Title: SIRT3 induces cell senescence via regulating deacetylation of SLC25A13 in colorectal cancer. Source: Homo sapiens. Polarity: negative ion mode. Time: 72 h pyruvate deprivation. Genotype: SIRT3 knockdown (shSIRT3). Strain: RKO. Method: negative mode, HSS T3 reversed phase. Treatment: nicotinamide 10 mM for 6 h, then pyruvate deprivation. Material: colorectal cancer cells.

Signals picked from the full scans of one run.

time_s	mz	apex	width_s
55	88.9862	1.3e6	6
55	348.8183	1.2e6	4
55	470.7429	1.1e6	7
55	406.7767	1.1e6	4
55	356.8230	1.1e6	4
55	254.9010	1.0e6	6
55	228.8594	9.8e5	8
55	363.9803	8.7e5	3
55	296.8678	8.6e5	4
55	243.9650	8.6e5	3
55	476.7810	8.1e5	3
55	347.9407	7.3e5	4
55	474.7368	6.2e5	6
55	420.0062	5.8e5	3
55	96.9369	5.3e5	4
56	456.8445	2.4e6	6
56	396.8410	2.1e6	6
56	170.9004	2.1e6	7
56	434.8624	1.9e6	12
56	510.7613	1.8e6	3
56	286.8183	1.5e6	7
56	310.8626	1.5e6	8
56	256.8752	1.5e6	7
56	252.8566	1.5e6	8
56	286.9694	1.4e6	7
56	378.9800	1.4e6	5
56	506.7196	1.4e6	5
56	514.8028	1.3e6	3
56	98.9719	1.3e6	15
56	474.7842	1.2e6	3
56	408.7734	1.2e6	4
56	348.9224	1.1e6	4
56	312.8597	9.7e5	4
56	416.8257	9.6e5	3
56	308.9145	9.5e5	3
56	278.8572	9.1e5	4
56	286.9225	9.0e5	6
56	532.7425	8.3e5	4
56	376.9352	8.0e5	4
56	286.9325	7.9e5	3
56	534.7399	7.6e5	3
56	230.9606	7.4e5	14
56	224.9323	6.8e5	3
56	288.9195	6.4e5	4
56	156.9305	5.9e5	7
56	231.0262	4.6e5	7
56	292.8570	4.3e5	3
57	259.8069	1.6e6	7
57	512.7585	1.5e6	4
57	290.9642	1.5e6	15
57	138.9129	1.4e6	8
57	110.9834	1.3e6	8
57	290.8599	1.2e6	7
57	412.8807	1.2e6	5
57	356.9979	1.1e6	17
57	350.8152	1.1e6	7
57	232.9011	9.7e5	6
57	268.9823	9.1e5	17
57	436.9380	8.7e5	3
57	374.9382	8.4e5	6
57	410.8182	7.8e5	3
57	172.8976	6.8e5	8
57	352.8598	6.8e5	10
57	96.9704	5.6e5	4
57	122.9739	5.1e5	3
57	346.9902	4.9e5	15
57	96.9989	4.5e5	7
57	113.0225	4.3e5	9
58	234.0137	2.2e6	4
58	286.0687	2.0e6	3
58	330.0583	2.0e6	11
58	280.1026	1.8e6	3
58	296.0140	1.5e6	4
58	346.0710	1.2e6	3
58	84.9493	1.2e6	8
58	330.9588	1.2e6	6
58	318.9767	1.0e6	13
58	760.2595	9.7e5	3
58	220.0811	9.5e5	4
58	268.9588	9.4e5	7
58	348.9693	8.0e5	13
58	376.0164	3.8e5	5
58	288.9664	3.6e5	8
59	429.0565	2.4e6	3
59	377.0840	2.3e6	4
59	192.9893	1.8e6	4
59	266.0870	1.6e6	4
59	179.0545	1.4e6	10
59	274.0323	1.2e6	3
59	243.0262	7.0e5	6
59	308.9770	6.9e5	3
59	335.0493	6.8e5	4
59	503.0100	5.1e5	3
59	379.0810	5.0e5	3
59	358.0532	4.5e5	11
60	160.0597	2.1e6	6
60	346.0893	2.1e6	3
60	283.0506	2.0e6	3
60	188.0191	1.8e6	3
60	601.0071	1.6e6	3
60	731.1013	1.4e6	3
60	518.0832	1.3e6	3
60	101.0225	9.6e5	4
60	347.9962	9.4e5	3
60	96.8356	8.6e5	8
60	114.0542	8.1e5	5
60	132.0106	7.1e5	3
60	307.9784	6.6e5	4
60	116.0334	2.3e6	8
60	743.9702	1.9e6	3
60	117.0174	1.8e6	64
60	845.9879	1.6e6	3
60	805.9703	1.4e6	4
60	367.1342	1.2e6	5
60	98.0229	1.2e6	5
60	745.9677	1.2e6	4
60	131.0331	1.1e6	124
60	354.1028	1.0e6	4
61	364.9169	2.1e6	3
61	242.9141	1.5e6	3
61	162.9729	1.4e6	3
61	342.9352	1.4e6	3
61	360.8757	1.4e6	3
61	318.9951	1.3e6	3
61	212.9534	1.2e6	4
61	304.9141	1.1e6	3
61	158.8449	1.1e6	46
61	422.8756	1.1e6	3
61	298.8755	1.0e6	3
61	362.8725	1.0e6	3
61	297.0133	7.2e5	3
61	350.9484	3.7e5	5
62	134.8632	1.2e6	14
62	256.9952	1.2e6	4
62	274.9540	1.1e6	4
62	372.9305	7.7e5	4
62	270.9125	7.3e5	4
62	332.9123	7.0e5	4
62	136.8613	6.0e5	6
62	282.8701	6.0e5	3
62	324.7612	5.9e5	3
62	310.9305	5.3e5	6
62	257.8779	4.1e5	4
62	166.8588	4.0e5	6
62	288.9196	3.5e5	10
62	390.8703	3.4e5	5
62	568.7192	2.8e5	3
63	154.8789	2.2e6	11
63	155.0080	1.1e6	5
63	328.7553	9.3e5	10
63	374.9381	8.3e5	5
63	452.7554	7.8e5	9
63	96.9708	7.3e5	5
63	510.7609	7.0e5	4
63	286.9225	6.5e5	7
63	348.9225	6.5e5	8
63	514.8025	6.4e5	6
63	104.0334	6.2e5	5
63	508.7166	5.7e5	7
63	436.9381	5.6e5	8
63	414.7816	5.5e5	8
63	266.9222	5.4e5	10
63	350.7847	5.3e5	7
63	225.9851	5.2e5	9
63	354.7788	4.4e5	4
63	554.8205	4.4e5	5
63	406.7768	4.3e5	9
63	96.9368	4.2e5	8
63	296.9980	4.2e5	16
63	506.7198	4.2e5	9
63	474.7847	4.2e5	7
63	410.8181	4.1e5	8
63	197.8150	4.1e5	6
63	358.0895	3.8e5	3
63	408.7432	3.8e5	8
63	444.7197	3.0e5	10
63	338.8312	3.0e5	6
63	340.8283	2.7e5	6
63	426.0557	2.7e5	8
64	257.8100	1.7e6	11
64	275.0163	1.3e6	13
64	386.7613	1.1e6	10
64	82.9701	1.1e6	11
64	448.7613	1.1e6	10
64	172.8408	1.0e6	10
64	142.9732	1.0e6	10
64	312.8597	8.0e5	10
64	174.8379	7.6e5	12
64	292.9223	7.5e5	16
64	286.8183	7.5e5	10
64	410.7399	7.0e5	9
64	348.8183	6.6e5	8
64	354.8262	6.2e5	9
64	352.7816	5.8e5	7
64	512.7583	5.3e5	10
64	344.7767	4.9e5	9
64	532.7431	4.0e5	6
64	416.8263	3.7e5	9
64	408.9902	3.6e5	8
64	243.9649	3.0e5	6
